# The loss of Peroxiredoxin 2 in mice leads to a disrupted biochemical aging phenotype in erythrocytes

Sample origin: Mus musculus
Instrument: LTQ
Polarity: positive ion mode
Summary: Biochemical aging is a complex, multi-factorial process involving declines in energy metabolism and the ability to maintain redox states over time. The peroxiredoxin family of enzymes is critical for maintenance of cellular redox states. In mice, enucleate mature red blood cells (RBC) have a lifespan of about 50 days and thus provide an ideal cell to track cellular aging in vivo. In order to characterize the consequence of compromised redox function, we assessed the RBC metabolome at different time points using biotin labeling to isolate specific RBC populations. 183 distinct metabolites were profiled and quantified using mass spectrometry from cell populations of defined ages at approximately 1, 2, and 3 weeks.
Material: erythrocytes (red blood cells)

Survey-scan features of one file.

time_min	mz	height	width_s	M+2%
5.84	274.2	1.7e4	8	-
5.84	643.5	1.6e4	5	-
5.84	548.4	1.4e4	5	-
5.84	145.1	1.4e4	7	-
5.84	656.5	1.3e4	2	-
5.84	875.5	5.5e4	8	-
5.84	604.4	5.5e4	5	-
5.84	172.3	4.1e4	17	-
5.84	902.5	3.9e4	7	-
5.84	606.5	3.8e4	2	-
5.84	538.4	3.8e4	2	-
5.84	667.3	3.7e4	4	-
5.84	897.4	3.6e4	4	-
5.84	598.4	3.3e4	3	-
5.84	207.1	3.3e4	14	-
5.84	480.0	3.0e4	3	-
5.84	174.2	2.9e4	4	-
5.84	856.6	2.7e4	7	-
5.84	591.5	1.9e4	5	-
5.84	628.2	1.8e4	3	-
5.84	311.3	1.8e4	6	-
5.84	282.4	1.7e4	3	-
5.84	236.1	1.7e4	12	-
5.84	266.2	9.7e3	3	-
5.85	898.5	5.8e4	3	-
5.85	900.5	5.1e4	5	-
5.85	409.2	4.6e4	11	-
5.85	185.1	4.6e4	25	-
5.85	872.5	4.0e4	6	-
5.85	554.3	2.0e4	8	-
5.85	216.2	1.9e4	14	-
5.85	611.9	1.7e4	4	-
5.85	351.3	1.7e4	9	-
5.85	350.3	1.7e4	12	-
5.85	237.2	1.7e4	10	-
5.85	553.1	1.7e4	6	-
5.85	863.4	1.3e4	6	-
5.86	435.3	6.4e4	3	-
5.86	200.2	5.6e4	5	-
5.86	804.4	5.5e4	4	-
